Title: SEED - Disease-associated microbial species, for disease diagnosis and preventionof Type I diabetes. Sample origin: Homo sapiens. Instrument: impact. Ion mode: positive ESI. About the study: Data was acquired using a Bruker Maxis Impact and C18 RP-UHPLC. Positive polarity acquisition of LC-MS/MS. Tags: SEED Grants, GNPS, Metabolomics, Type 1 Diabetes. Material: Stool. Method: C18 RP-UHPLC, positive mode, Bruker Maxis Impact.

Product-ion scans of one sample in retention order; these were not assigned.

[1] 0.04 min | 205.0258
{84.9605 100.0 / 98.9874 50.9 / 102.9705 20.1 / 105.0334 4.0 / 116.9974 33.2 / 120.9832 5.9 / 135.0094 28.8 / 138.9603 5.0 / 144.9937 16.2 / 153.0186 4.4 / 156.9760 20.7 / 158.9911 3.9 / 163.0054 16.0 / 174.9862 52.9 / 181.0152 14.5 / 182.9876 4.7 / 184.9700 19.5}

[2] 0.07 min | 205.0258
{56.9680 3.4 / 81.9615 3.3 / 84.9606 100.0 / 98.9870 54.4 / 102.9697 15.5 / 104.9574 5.1 / 116.9982 21.9 / 120.9811 10.2 / 135.0079 15.5 / 138.9662 7.0 / 138.9892 5.9 / 144.9915 14.6 / 153.0208 7.2 / 156.9774 13.7 / 163.0039 20.4 / 166.9646 3.5 / 174.9859 52.5 / 181.0158 12.6 / 184.9706 20.3 / 192.9534 3.4 / 200.9474 4.4}

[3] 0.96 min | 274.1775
{84.0825 3.5 / 84.9591 5.6 / 116.0699 5.0 / 129.1028 10.7 / 132.1018 2.2 / 144.0811 2.1 / 159.0302 2.6 / 163.0275 2.4 / 186.9235 2.7 / 187.0318 2.8 / 194.9508 3.8 / 198.9312 12.8 / 205.0374 4.0 / 214.9206 2.1 / 216.9428 9.2 / 223.0520 3.4 / 233.9682 2.7 / 234.9533 100.0 / 235.9553 6.8 / 236.9529 2.8 / 250.9339 2.3 / 252.9633 34.6}

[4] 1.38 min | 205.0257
{84.9600 100.0 / 98.9874 27.6 / 102.9713 20.2 / 116.9975 26.9 / 120.9810 4.4 / 132.0484 4.3 / 135.0074 14.8 / 138.9645 4.6 / 140.9859 5.6 / 144.9936 13.7 / 153.0174 8.6 / 156.9737 15.4 / 163.0046 15.4 / 170.9646 4.3 / 174.9869 49.5 / 184.9698 25.5 / 197.0128 8.2}

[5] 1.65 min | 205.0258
{84.9601 100.0 / 91.0560 5.7 / 95.0855 4.8 / 98.9860 25.0 / 102.9711 28.2 / 105.0346 9.8 / 116.9979 25.5 / 120.9817 9.2 / 122.9705 5.6 / 134.0564 4.5 / 135.0096 13.6 / 140.9803 8.1 / 144.9942 14.0 / 153.0184 10.8 / 156.9739 11.8 / 158.9942 8.0 / 163.0044 11.7 / 174.9853 50.7 / 181.0143 7.3 / 184.9695 15.4 / 197.0078 4.9}

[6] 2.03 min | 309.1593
{84.0808 9.2 / 98.9880 8.1 / 120.0803 8.9 / 129.0273 40.4 / 132.0418 8.1 / 151.0399 50.5 / 169.0512 10.1 / 173.0536 21.6 / 181.0508 69.4 / 183.0336 11.1 / 188.0536 7.9 / 203.0736 8.1 / 225.0778 85.9 / 226.0811 11.0 / 231.0671 38.6 / 242.0500 7.4 / 245.0319 7.9 / 260.0692 18.9 / 269.9205 8.4 / 275.0488 9.4 / 275.0932 100.0 / 276.0937 11.2}

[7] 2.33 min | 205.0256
{81.0709 5.0 / 84.9604 100.0 / 95.0834 6.6 / 98.9868 38.3 / 102.9705 14.5 / 104.9612 5.2 / 116.9987 25.9 / 120.9533 5.1 / 122.9719 5.3 / 135.0085 27.0 / 138.9642 11.4 / 144.9937 21.3 / 153.0215 6.4 / 156.9744 18.0 / 163.0027 15.1 / 174.9860 63.5 / 181.0164 6.3 / 184.9722 25.5}

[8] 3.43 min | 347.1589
{120.0819 4.1 / 136.0763 6.1 / 148.0742 14.3 / 164.0708 11.2 / 165.0719 2.7 / 180.1030 5.7 / 189.0467 2.7 / 204.0647 59.4 / 205.0703 5.2 / 210.0450 3.2 / 220.0284 2.9 / 227.0619 8.4 / 238.0397 5.9 / 239.0440 2.9 / 245.0426 2.9 / 245.0732 19.2 / 256.0504 10.5 / 263.0812 12.4 / 301.0973 6.3 / 319.1068 9.7 / 329.1523 3.5 / 347.1584 100.0}

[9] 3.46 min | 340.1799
{83.0866 29.9 / 84.0831 21.3 / 86.0994 21.1 / 105.0338 22.8 / 120.0807 32.7 / 124.0784 27.0 / 126.0904 43.8 / 136.0769 42.3 / 137.0606 20.7 / 164.0723 100.0 / 165.0741 39.4 / 166.0882 24.3 / 180.1022 19.8 / 196.0968 42.6 / 207.0568 26.4 / 214.1078 22.8 / 238.0370 24.2 / 256.0506 25.6 / 277.0962 26.4 / 337.6735 32.5 / 338.1080 28.8 / 340.1750 37.4}

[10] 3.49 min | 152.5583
{97.9670 54.9 / 115.9778 50.8 / 133.9881 21.8 / 139.0077 100.0 / 143.0023 18.5 / 146.9977 20.1}

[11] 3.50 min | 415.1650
{171.0335 2.9 / 189.0450 4.1 / 209.0499 5.9 / 227.0604 31.2 / 228.0644 3.8 / 245.0708 91.5 / 246.0729 10.1 / 263.0813 100.0 / 264.0845 8.9 / 265.0834 2.0 / 281.0909 6.4 / 413.2514 2.7 / 415.1638 8.1}

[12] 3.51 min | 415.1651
{171.0341 3.5 / 189.0454 4.2 / 209.0505 7.8 / 227.0606 35.4 / 228.0641 3.4 / 245.0708 96.2 / 246.0751 9.6 / 263.0816 100.0 / 264.0848 11.1 / 281.0921 5.9 / 413.2540 2.4 / 415.1650 7.1}

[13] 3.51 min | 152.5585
{56.9685 18.1 / 95.0170 17.2 / 97.9671 40.9 / 115.9780 42.9 / 123.0115 14.2 / 133.9871 22.9 / 139.0056 100.0 / 143.0020 16.6}

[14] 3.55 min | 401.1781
{99.0449 43.9 / 110.0724 53.4 / 120.0809 41.8 / 126.0896 57.1 / 167.0710 54.8 / 180.1044 100.0 / 183.0772 48.0 / 206.1200 50.6 / 245.0715 54.1 / 251.0808 90.9 / 259.1101 71.2 / 261.1304 46.6 / 273.1252 47.3 / 279.1297 38.5 / 331.1733 42.0 / 347.1654 51.5 / 349.1899 50.3 / 381.1755 46.6 / 393.2128 41.8 / 398.2097 67.3 / 399.2038 62.9 / 399.2740 74.2}

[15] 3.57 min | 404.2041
{86.0984 14.8 / 120.0809 18.6 / 126.0932 14.3 / 137.0584 13.7 / 166.0869 17.1 / 167.0743 18.8 / 180.1024 35.8 / 206.1181 51.3 / 251.0797 15.2 / 257.1306 19.5 / 259.1471 13.2 / 261.1259 15.2 / 279.1353 42.6 / 280.1430 13.9 / 343.1320 13.3 / 347.1626 15.0 / 391.1979 14.4 / 401.1918 19.8 / 401.2927 26.5 / 402.2277 18.7 / 402.2966 16.7 / 404.2021 100.0}

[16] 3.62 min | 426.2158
{120.0817 3.2 / 126.0935 4.8 / 180.1033 100.0 / 181.1068 15.2 / 187.0900 2.3 / 208.0975 2.3 / 303.1756 2.4 / 304.1346 2.4 / 305.1595 3.2 / 325.0767 4.5 / 343.0852 13.3 / 349.1828 2.0 / 387.0805 8.3 / 391.1973 2.7 / 423.2058 10.2 / 423.7077 5.1 / 424.2368 4.6 / 426.2162 24.3}

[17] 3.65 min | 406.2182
{86.0993 5.6 / 120.0817 7.1 / 133.0878 7.9 / 144.0809 13.6 / 166.0878 6.9 / 177.1142 7.8 / 180.1023 29.5 / 206.1191 21.1 / 215.0220 6.8 / 261.1036 100.0 / 262.1088 23.5 / 271.1281 5.7 / 277.1053 6.3 / 279.1372 14.8 / 281.1491 6.0 / 289.0988 11.9 / 343.0867 12.3 / 389.1893 6.5 / 391.2076 6.0 / 403.7144 11.5 / 404.2164 6.1 / 406.2173 43.4}

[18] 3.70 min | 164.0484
{56.9673 6.8 / 77.0394 23.5 / 84.9593 8.9 / 91.0543 2.2 / 95.0500 35.4 / 98.9757 9.8 / 100.9918 10.3 / 105.0356 100.0 / 106.0376 10.0 / 116.9848 5.2 / 119.0028 12.3 / 123.0142 2.8 / 137.0136 7.7 / 141.0261 5.0 / 142.9900 2.2 / 145.0179 7.0 / 155.0220 2.6 / 161.0164 3.1}

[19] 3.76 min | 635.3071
{180.1031 2.5 / 343.1672 100.0 / 344.1695 22.5 / 345.1731 3.4 / 466.2325 4.8 / 467.2419 5.9 / 468.2441 2.1 / 510.2227 6.8 / 511.2307 5.9 / 633.3408 27.1 / 635.3080 22.3}

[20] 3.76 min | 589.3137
{89.0602 3.4 / 133.0859 5.6 / 166.0873 1.7 / 177.1119 2.0 / 180.1041 8.2 / 217.1063 3.0 / 261.1310 2.0 / 301.0962 2.0 / 305.1568 2.3 / 341.1498 2.2 / 345.1461 1.7 / 349.1848 4.4 / 363.1256 2.2 / 393.2152 4.2 / 437.2383 4.6 / 481.2614 3.7 / 525.2890 1.7 / 586.3057 31.9 / 586.8052 16.6 / 587.3099 8.2 / 587.8068 2.0 / 589.3130 100.0}

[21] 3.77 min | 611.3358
{89.0610 3.5 / 133.0870 3.5 / 180.1042 4.5 / 343.1650 6.3 / 344.1734 11.8 / 345.1817 12.9 / 346.1832 3.0 / 349.1862 2.1 / 466.2317 2.1 / 469.2550 2.9 / 470.2647 12.8 / 471.2680 4.9 / 484.2450 5.2 / 485.2501 2.4 / 486.2595 10.0 / 487.2620 2.3 / 591.3176 3.0 / 608.3181 29.6 / 608.8192 14.7 / 609.3234 21.3 / 609.8208 2.1 / 611.3284 100.0}

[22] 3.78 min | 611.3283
{89.0607 3.0 / 133.0863 3.3 / 180.1031 4.2 / 261.1327 3.1 / 305.1607 2.0 / 343.1663 5.3 / 344.1731 8.4 / 345.1815 6.5 / 349.1855 2.7 / 393.2117 3.5 / 437.2337 3.8 / 470.2643 4.9 / 481.2664 2.8 / 484.2448 4.5 / 486.2607 4.2 / 591.3155 2.3 / 592.3869 2.4 / 608.3183 29.2 / 608.8191 16.5 / 609.3246 15.7 / 609.8207 2.3 / 611.3267 100.0}

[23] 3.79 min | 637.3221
{343.1670 53.7 / 344.1742 100.0 / 345.1776 22.1 / 346.1794 2.8 / 468.2500 3.5 / 469.2584 24.0 / 470.2625 8.0 / 512.2400 15.7 / 513.2430 4.7 / 633.8423 3.5 / 634.3420 2.3 / 635.3104 3.9 / 637.3239 57.3}

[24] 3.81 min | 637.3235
{343.1668 41.6 / 344.1741 100.0 / 345.1778 22.0 / 346.1808 2.7 / 468.2505 2.7 / 469.2588 20.8 / 470.2619 7.2 / 512.2401 14.5 / 513.2440 4.5 / 633.8423 4.2 / 634.3430 2.7 / 637.3240 45.3}

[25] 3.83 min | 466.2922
{110.0721 20.8 / 156.0780 27.9 / 180.1038 5.5 / 271.1443 4.5 / 285.1611 5.9 / 343.1668 16.9 / 344.1746 100.0 / 345.1770 17.2 / 420.2867 10.7 / 421.2889 3.1 / 447.0975 4.9 / 466.2924 35.1}

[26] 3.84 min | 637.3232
{133.0870 3.6 / 166.0888 2.3 / 180.1021 8.3 / 311.0828 3.7 / 325.1987 3.9 / 331.1496 2.9 / 333.0650 20.3 / 343.1667 44.8 / 344.1748 100.0 / 345.1776 23.5 / 346.1821 3.1 / 468.2458 3.5 / 469.2576 19.5 / 470.2659 6.1 / 510.2206 3.0 / 512.2402 15.9 / 513.2418 5.1 / 633.8428 48.7 / 634.3423 28.5 / 634.8428 10.5 / 635.3460 4.4 / 637.3230 45.7}

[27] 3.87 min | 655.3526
{89.0604 4.0 / 133.0861 5.6 / 177.1118 1.9 / 180.1034 4.7 / 261.1314 2.2 / 277.0984 1.8 / 305.1603 3.0 / 311.0847 2.2 / 333.0609 4.2 / 341.1473 2.6 / 342.1548 1.8 / 343.1647 2.3 / 349.1869 4.0 / 393.2124 3.6 / 437.2364 3.7 / 481.2621 3.9 / 525.2941 2.2 / 652.3450 26.5 / 652.8453 16.8 / 653.3448 10.2 / 653.8486 2.2 / 655.3536 100.0}

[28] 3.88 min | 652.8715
{87.0463 17.7 / 89.0602 55.5 / 133.0866 75.7 / 175.1007 19.2 / 177.1131 32.2 / 180.1038 64.5 / 261.1323 34.7 / 305.1597 22.9 / 311.0833 16.6 / 333.0659 100.0 / 334.0659 47.8 / 335.0646 27.4 / 335.1843 18.9 / 337.1045 80.6 / 338.1106 16.8 / 341.1473 59.6 / 343.1671 37.8 / 349.1855 26.8 / 393.2106 31.6 / 437.2371 24.9 / 481.2608 43.5 / 651.3583 15.3}

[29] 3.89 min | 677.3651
{89.0601 4.4 / 133.0869 4.4 / 180.1042 2.3 / 305.1587 1.8 / 333.0670 2.7 / 349.1833 3.5 / 365.1376 2.0 / 367.2101 1.9 / 377.1383 2.3 / 393.2105 2.6 / 411.1768 1.7 / 430.1990 3.1 / 431.2047 2.9 / 437.2362 3.4 / 481.2608 3.2 / 525.2900 2.0 / 555.2800 1.8 / 674.3571 23.9 / 674.8582 15.0 / 675.3627 8.0 / 675.8581 3.1 / 677.3665 100.0}

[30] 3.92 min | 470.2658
{83.0864 2.5 / 110.0714 2.1 / 126.0919 6.1 / 156.0785 4.2 / 166.0878 8.5 / 180.1034 4.4 / 272.1526 2.5 / 285.1615 4.2 / 303.1723 2.4 / 344.1745 7.1 / 345.1825 100.0 / 346.1853 22.8 / 347.1885 2.7 / 468.3073 4.6 / 470.2660 58.3}

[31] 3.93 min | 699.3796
{89.0604 4.0 / 133.0869 7.3 / 168.1035 1.6 / 177.1140 1.7 / 180.1039 3.4 / 261.1317 1.4 / 303.1704 1.7 / 305.1570 2.0 / 321.1846 2.7 / 343.1618 1.7 / 349.1850 3.1 / 393.2082 4.4 / 437.2345 4.6 / 481.2621 4.0 / 525.2861 2.4 / 526.2935 1.4 / 569.3148 1.9 / 696.3696 22.0 / 696.8726 14.5 / 697.3713 9.5 / 697.8778 3.3 / 699.3788 100.0}

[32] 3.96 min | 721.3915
{89.0602 2.8 / 133.0865 5.7 / 177.1127 2.2 / 180.1044 2.9 / 261.1302 2.0 / 303.1726 2.5 / 305.1580 2.9 / 331.1725 1.9 / 349.1865 4.9 / 393.2102 3.7 / 437.2374 4.7 / 472.2081 7.2 / 473.2152 8.2 / 481.2642 4.4 / 525.2902 4.1 / 569.3149 1.9 / 597.2983 2.7 / 598.2972 2.3 / 718.3837 21.3 / 718.8858 19.3 / 719.3843 7.9 / 721.3922 100.0}

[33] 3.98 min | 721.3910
{89.0605 5.3 / 133.0862 7.4 / 177.1141 3.8 / 180.1048 4.0 / 261.1318 2.6 / 349.1838 2.2 / 393.2114 2.5 / 437.2387 4.3 / 472.2079 8.7 / 473.2148 11.7 / 474.2195 4.9 / 481.2610 4.3 / 525.2881 4.7 / 597.2922 3.8 / 598.2957 4.1 / 599.3030 2.9 / 613.3408 2.2 / 718.3853 22.4 / 718.8879 13.3 / 719.3863 7.4 / 719.8887 2.3 / 721.3913 100.0}

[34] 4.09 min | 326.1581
{81.0731 18.8 / 83.0837 28.7 / 110.0613 10.0 / 119.0880 11.5 / 124.0753 12.6 / 126.0920 100.0 / 127.0960 12.3 / 134.0976 14.3 / 137.0964 10.7 / 157.1038 11.0 / 180.1023 13.9 / 206.0510 14.7 / 210.0795 9.8 / 218.0500 13.8 / 224.0596 33.2 / 236.0625 28.6 / 242.0716 60.6 / 254.0719 56.5 / 255.1086 27.0 / 272.0810 26.6 / 287.1563 10.2 / 326.1585 33.0}

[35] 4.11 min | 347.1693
{83.0863 47.1 / 126.0922 100.0 / 127.0955 11.6 / 134.0969 10.3 / 180.1038 10.1 / 206.0503 10.9 / 218.0500 10.6 / 224.0607 35.5 / 236.0604 16.0 / 242.0714 58.3 / 243.0774 8.9 / 254.0726 42.0 / 255.1149 15.6 / 257.1304 12.7 / 268.0861 13.8 / 272.0802 25.4 / 323.1120 12.6 / 326.1594 55.1 / 326.6609 8.9 / 329.1203 8.8 / 339.1411 14.5 / 341.1205 38.5}

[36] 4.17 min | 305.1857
{105.0716 2.3 / 119.0867 2.1 / 120.0808 5.4 / 121.0930 3.7 / 122.0594 7.1 / 123.0672 5.1 / 124.0758 2.6 / 136.0764 7.6 / 137.0809 4.6 / 138.0930 4.2 / 157.1029 2.2 / 159.1187 2.6 / 162.0912 3.0 / 178.1254 4.6 / 179.1308 19.5 / 180.1035 63.5 / 181.1069 7.5 / 192.1380 7.2 / 257.1186 2.1 / 262.2178 18.3 / 290.2121 100.0 / 291.2163 5.0}

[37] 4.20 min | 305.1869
{120.0813 3.4 / 121.0889 4.9 / 122.0598 3.0 / 124.0766 2.8 / 126.0923 4.0 / 133.1016 3.9 / 136.0768 4.3 / 138.0933 3.4 / 149.0147 3.1 / 162.0923 2.7 / 163.0964 2.8 / 173.1312 2.9 / 179.1315 6.3 / 180.1037 100.0 / 181.1059 12.6 / 192.1401 3.2 / 245.1316 3.1 / 245.1626 2.6 / 262.2174 12.3 / 263.0917 2.9 / 290.2124 39.1 / 303.1583 4.9}

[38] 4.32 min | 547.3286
{83.0862 2.0 / 126.0911 4.8 / 180.1033 6.6 / 225.1412 3.3 / 255.1506 2.2 / 271.1452 10.4 / 272.1537 33.5 / 273.1580 5.6 / 297.1609 35.9 / 298.1686 100.0 / 299.1732 22.9 / 300.1761 2.8 / 406.2117 2.3 / 420.2281 14.1 / 421.2344 12.0 / 422.2451 64.7 / 423.2496 25.5 / 424.2534 5.9 / 545.3135 21.3 / 547.3292 64.3}

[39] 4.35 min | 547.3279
{126.0919 4.4 / 180.1023 6.0 / 225.1395 4.1 / 239.1546 2.3 / 255.1531 2.1 / 271.1462 9.3 / 272.1532 33.1 / 273.1576 7.0 / 283.1440 2.8 / 297.1614 32.2 / 298.1686 100.0 / 299.1726 21.9 / 300.1754 2.7 / 404.1967 2.1 / 420.2292 20.6 / 421.2315 7.2 / 422.2447 46.6 / 423.2504 21.0 / 424.2582 5.4 / 545.3128 34.1 / 547.3285 52.4}

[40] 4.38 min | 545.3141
{126.0913 8.9 / 180.1024 15.7 / 225.1381 5.8 / 253.1346 6.3 / 271.1456 12.1 / 272.1534 38.7 / 273.1561 8.5 / 297.1621 34.4 / 298.1688 100.0 / 299.1729 25.5 / 337.1053 4.5 / 404.1962 5.6 / 405.2043 4.5 / 419.2207 3.5 / 420.2298 60.4 / 421.2325 15.8 / 422.2458 11.7 / 423.2526 9.8 / 424.2548 4.0 / 529.3046 3.8 / 543.3022 10.3 / 545.3126 85.5}

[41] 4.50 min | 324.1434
{120.0831 4.5 / 124.0761 16.2 / 138.0921 7.4 / 160.9904 5.5 / 162.0938 4.9 / 179.0033 8.5 / 180.1032 100.0 / 181.1070 14.4 / 192.0338 5.5 / 197.0141 12.8 / 210.0450 8.7 / 212.0600 5.2 / 215.0229 22.0 / 220.0304 9.1 / 228.0562 16.8 / 230.0718 7.3 / 238.0399 21.8 / 240.0570 11.7 / 254.0737 4.3 / 256.0510 38.1 / 257.0539 6.6 / 258.0663 14.8}

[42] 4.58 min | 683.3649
{126.0920 7.6 / 168.1034 4.0 / 176.1082 3.5 / 192.1035 13.7 / 194.1187 31.9 / 204.1029 19.2 / 220.0986 8.5 / 266.1036 100.0 / 267.1069 16.3 / 268.1173 6.2 / 293.1882 7.2 / 303.1720 36.9 / 304.1751 7.0 / 319.2030 21.8 / 329.1877 5.4 / 345.1825 5.0 / 389.1725 4.3 / 391.1876 17.0 / 392.1927 4.0 / 443.2326 10.0 / 470.2681 3.6 / 595.3479 6.3}

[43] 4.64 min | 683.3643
{126.0922 4.9 / 168.1033 4.0 / 180.1022 5.6 / 192.1035 8.4 / 194.1188 29.1 / 195.1227 3.6 / 204.1032 10.4 / 220.0991 6.8 / 266.1039 100.0 / 267.1067 12.9 / 293.1883 5.3 / 301.1562 3.4 / 303.1716 20.9 / 304.1740 5.1 / 319.2034 21.5 / 320.2058 4.0 / 353.2315 50.0 / 354.2339 7.9 / 391.1870 17.4 / 392.1919 4.0 / 470.2652 3.6 / 595.3542 3.6}

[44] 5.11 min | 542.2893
{162.1136 100.0 / 163.1170 7.7 / 255.1499 3.1 / 339.1756 4.1 / 362.2249 3.3 / 377.2458 2.0 / 381.1868 4.4 / 420.2307 8.0 / 421.2358 5.5 / 422.2449 13.4 / 483.2169 10.9 / 484.2192 3.3}

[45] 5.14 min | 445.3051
{95.0859 2.9 / 107.0866 3.2 / 109.1022 4.4 / 119.0892 4.8 / 133.1031 5.1 / 135.0802 3.6 / 147.1176 4.7 / 148.0609 4.0 / 149.0578 3.7 / 153.0990 4.9 / 159.1196 3.3 / 161.1338 3.8 / 173.1344 4.1 / 180.1014 3.3 / 181.0989 3.8 / 185.1339 3.5 / 411.2833 3.4 / 427.2935 4.5 / 442.2852 3.1 / 443.2449 6.0 / 443.3107 5.0 / 445.3052 100.0}

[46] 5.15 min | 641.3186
{180.1040 3.0 / 301.1558 41.9 / 302.1584 8.8 / 303.1353 10.3 / 303.1704 9.4 / 328.1439 3.8 / 329.1526 7.3 / 353.1035 3.0 / 371.1675 4.9 / 398.2101 3.0 / 401.1764 3.6 / 413.1718 8.1 / 429.1680 42.8 / 430.1727 9.2 / 431.1825 32.5 / 432.1856 8.4 / 433.2076 3.6 / 516.2350 100.0 / 517.2360 40.6 / 518.2411 6.2 / 639.3043 8.5 / 641.3187 10.0}

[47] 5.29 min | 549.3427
{132.0823 3.8 / 134.0629 3.6 / 134.0974 14.8 / 150.0940 2.0 / 152.0723 2.7 / 180.1030 100.0 / 181.1065 11.4 / 255.1502 9.8 / 256.1547 2.4 / 257.1668 30.5 / 258.1691 6.3 / 299.1791 2.9 / 305.1875 2.9 / 424.2597 4.2 / 465.2541 6.3 / 507.2714 3.8 / 546.3508 4.2 / 547.3608 16.8 / 549.3467 6.0}

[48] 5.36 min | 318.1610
{80.0503 38.8 / 83.0875 3.0 / 120.0816 2.2 / 121.0886 5.4 / 124.0747 2.1 / 126.0910 2.7 / 133.1049 2.1 / 137.0604 8.1 / 138.0915 11.7 / 162.0919 2.4 / 180.1033 100.0 / 181.1052 10.5 / 188.0607 2.7 / 196.0686 2.7 / 206.0510 17.1 / 214.0777 2.2 / 222.0425 6.4 / 224.0606 37.9 / 240.0544 9.2 / 242.0712 41.2 / 243.0720 5.7 / 258.0666 6.8}

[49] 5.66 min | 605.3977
{309.2595 29.3 / 337.2556 9.6 / 355.2650 46.1 / 356.2677 11.4 / 373.2751 22.7 / 392.2493 53.1 / 392.7513 28.4 / 400.2474 32.0 / 400.7484 16.6 / 401.2544 100.0 / 401.7563 50.6 / 402.2569 16.8 / 409.2522 77.8 / 409.7533 40.1 / 410.2592 65.6 / 410.7623 31.4 / 418.2568 39.0 / 418.7595 21.7 / 426.2545 19.7 / 445.2280 20.2 / 447.2428 21.4 / 605.3971 21.9}

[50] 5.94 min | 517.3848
{121.1038 2.5 / 124.0389 2.2 / 161.1360 2.7 / 184.0735 15.4 / 263.1680 2.4 / 357.2794 5.2 / 395.2277 3.4 / 413.2403 8.4 / 414.2401 2.2 / 431.2483 42.0 / 432.2539 9.0 / 447.2452 2.7 / 449.2592 100.0 / 450.2614 21.7 / 451.2599 3.8 / 467.2688 55.7 / 468.2727 10.9 / 487.3759 5.7 / 514.3257 6.1 / 515.3368 18.2 / 515.3676 24.8 / 517.3853 81.2}

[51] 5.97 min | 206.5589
{56.9672 4.6 / 77.0391 13.1 / 84.9605 3.0 / 95.0500 23.9 / 105.0354 97.1 / 106.0379 9.1 / 117.0006 9.7 / 118.0047 2.3 / 147.9848 4.4 / 160.9931 29.9 / 165.9955 4.7 / 174.9899 2.1 / 179.0031 68.3 / 180.0060 4.8 / 184.0073 2.3 / 197.0141 100.0 / 198.0182 6.1 / 202.0185 2.5}

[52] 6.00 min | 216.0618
{56.9658 2.3 / 77.0395 10.8 / 95.0498 12.4 / 105.0350 91.8 / 106.0396 4.8 / 117.0023 7.7 / 160.9922 22.0 / 179.0026 62.8 / 184.0034 2.0 / 197.0135 100.0 / 198.0162 3.5 / 202.0159 2.7}

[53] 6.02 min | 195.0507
{77.0391 26.7 / 95.0491 17.4 / 105.0350 100.0 / 106.0363 8.2 / 117.0006 14.0 / 135.0464 13.0 / 147.9831 7.6 / 160.9917 17.7 / 179.0047 61.1 / 180.0092 7.6}

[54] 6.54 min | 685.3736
{343.2264 100.0 / 344.2296 21.1 / 345.2328 3.3 / 365.1378 35.9 / 366.1406 7.0}

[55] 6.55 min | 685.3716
{343.2267 100.0 / 344.2292 20.4 / 345.2333 2.1 / 365.1378 35.0 / 366.1415 8.1}

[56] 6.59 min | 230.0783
{77.0388 7.1 / 95.0496 5.4 / 105.0359 68.8 / 106.0417 4.9 / 160.9921 20.1 / 179.0031 43.9 / 196.9811 5.1 / 197.0146 78.4 / 215.0244 100.0}

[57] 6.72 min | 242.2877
{77.0421 5.2 / 85.1041 4.1 / 91.0556 3.3 / 95.0508 10.9 / 105.0353 84.1 / 106.0377 6.5 / 112.9935 3.2 / 160.9933 15.3 / 163.0029 3.8 / 163.0744 4.6 / 179.0040 44.1 / 180.0134 5.0 / 197.0150 73.4 / 198.0166 7.7 / 215.0251 100.0 / 216.0275 5.9 / 242.2881 14.6}

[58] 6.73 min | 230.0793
{77.0400 4.9 / 95.0507 11.8 / 105.0355 80.3 / 106.0380 5.6 / 117.0027 2.4 / 160.9938 21.1 / 179.0036 34.2 / 180.0089 2.4 / 197.0149 63.9 / 198.0182 3.2 / 211.0345 2.1 / 215.0253 100.0}

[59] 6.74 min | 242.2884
{71.0856 2.8 / 77.0386 8.0 / 95.0525 9.6 / 98.9886 3.6 / 105.0358 95.9 / 106.0399 5.3 / 117.0040 4.7 / 135.0091 3.3 / 160.9942 20.8 / 161.9955 3.5 / 163.0795 7.6 / 168.9959 3.0 / 179.0040 38.2 / 180.0082 5.4 / 197.0155 61.7 / 198.0177 2.7 / 211.0362 2.6 / 214.9779 3.3 / 215.0262 100.0 / 216.0291 7.1 / 233.0357 6.6 / 242.2858 10.5}

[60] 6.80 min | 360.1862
{105.0354 80.6 / 106.0389 5.2 / 163.0784 100.0 / 164.0817 10.5 / 215.0265 4.0}

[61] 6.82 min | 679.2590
{337.1096 33.9 / 337.2101 4.4 / 338.1131 6.7 / 355.2226 3.3 / 365.1416 100.0 / 366.1446 25.9 / 367.1476 3.3}

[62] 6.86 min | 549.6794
{89.0618 37.3 / 121.0677 17.9 / 133.0894 42.7 / 144.0809 25.2 / 147.0853 12.6 / 165.0930 13.6 / 166.0949 20.2 / 177.1167 34.4 / 180.1063 19.3 / 242.2896 18.9 / 247.2125 33.6 / 257.1697 100.0 / 258.1749 25.0 / 291.2372 16.4 / 325.2028 10.8 / 363.1887 11.9 / 407.2131 30.3 / 408.2180 11.0 / 451.2368 33.0 / 495.2606 23.4 / 546.3658 11.9 / 547.3703 61.6}

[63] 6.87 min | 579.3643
{89.0618 65.1 / 121.0679 36.7 / 133.0887 97.2 / 144.0811 73.5 / 166.0949 44.0 / 177.1161 63.9 / 247.2097 65.0 / 291.2365 35.2 / 292.2421 18.9 / 363.1829 21.1 / 407.2090 40.7 / 433.2662 40.9 / 451.2365 69.5 / 451.2776 61.3 / 452.2839 18.5 / 475.2894 32.8 / 493.3032 51.6 / 495.2621 50.8 / 539.2963 18.7 / 576.4036 43.0 / 577.4133 100.0}
